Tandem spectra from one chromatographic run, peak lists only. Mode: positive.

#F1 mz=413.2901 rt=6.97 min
- 397.221 1.00
- 327.080 0.96
- 258.108 0.83
- 246.828 0.68
- 267.139 0.68
- 294.153 0.68
- 132.083 0.67
- 322.170 0.67
- 352.131 0.67
- 353.201 0.67

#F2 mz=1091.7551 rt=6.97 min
- 577.333 1.00
- 579.327 0.55
- 409.143 0.45
- 578.337 0.43
- 411.147 0.30
- 240.959 0.25
- 580.328 0.23
- 242.959 0.21
- 410.149 0.11
- 143.015 0.10

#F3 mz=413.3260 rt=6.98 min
- 250.900 1.00
- 322.134 0.98
- 115.048 0.94
- 331.138 0.94
- 225.039 0.92
- 355.169 0.92
- 295.119 0.90
- 201.120 0.88
- 307.145 0.88
- 411.310 0.84

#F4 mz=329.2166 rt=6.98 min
- 180.948 1.00
- 162.937 0.81
- 182.939 0.67
- 116.928 0.66
- 118.919 0.59
- 216.984 0.59
- 134.943 0.56
- 91.055 0.43
- 208.979 0.38
- 166.937 0.36

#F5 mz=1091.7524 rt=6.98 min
- 577.327 1.00
- 579.328 0.55
- 578.338 0.37
- 580.343 0.32
- 409.144 0.29
- 240.957 0.21
- 411.149 0.13
- 537.394 0.11
- 410.149 0.10
- 581.300 0.08

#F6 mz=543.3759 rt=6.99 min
- 116.934 1.00
- 331.119 0.95
- 190.969 0.81
- 417.489 0.67
- 540.404 0.66
- 423.161 0.64
- 164.932 0.63
- 197.129 0.56
- 330.099 0.56
- 267.123 0.55

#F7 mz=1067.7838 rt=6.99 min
- 553.365 1.00
- 537.395 0.74
- 555.368 0.63
- 551.405 0.55
- 538.391 0.43
- 265.959 0.39
- 554.374 0.36
- 161.031 0.30
- 330.215 0.29
- 552.413 0.28

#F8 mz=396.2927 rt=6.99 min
- 176.100 1.00
- 134.092 0.62
- 159.935 0.59
- 253.106 0.59
- 150.091 0.54
- 163.074 0.54
- 200.105 0.54
- 207.120 0.54
- 264.232 0.53
- 268.119 0.53

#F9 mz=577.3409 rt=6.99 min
- 240.958 1.00
- 411.149 0.39
- 168.937 0.35
- 242.953 0.32
- 410.176 0.31
- 248.259 0.28
- 74.923 0.27
- 101.059 0.26
- 575.347 0.25
- 241.971 0.25

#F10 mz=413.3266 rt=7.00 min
- 413.321 1.00
- 301.154 0.15
- 274.861 0.11
- 311.844 0.10
- 185.131 0.09
- 265.168 0.08
- 295.198 0.08
- 152.060 0.08
- 360.278 0.08
- 248.968 0.07

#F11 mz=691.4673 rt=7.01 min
- 691.464 1.00
- 449.251 0.47
- 182.102 0.42
- 235.006 0.42
- 366.878 0.41
- 553.261 0.39
- 522.292 0.37
- 177.093 0.36
- 524.090 0.36
- 198.136 0.36

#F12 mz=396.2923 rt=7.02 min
- 262.221 1.00
- 161.097 0.56
- 176.108 0.55
- 359.285 0.54
- 163.099 0.53
- 231.241 0.53
- 159.025 0.52
- 158.090 0.51
- 239.060 0.48
- 222.137 0.47

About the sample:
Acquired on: maXis
Preparation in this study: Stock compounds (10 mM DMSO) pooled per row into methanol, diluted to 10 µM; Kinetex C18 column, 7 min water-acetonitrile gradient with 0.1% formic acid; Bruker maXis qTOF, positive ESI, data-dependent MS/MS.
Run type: standard
Dose: 10 µM
Extract: methanol
Study: NIH Pharmacologically Active Library
Repository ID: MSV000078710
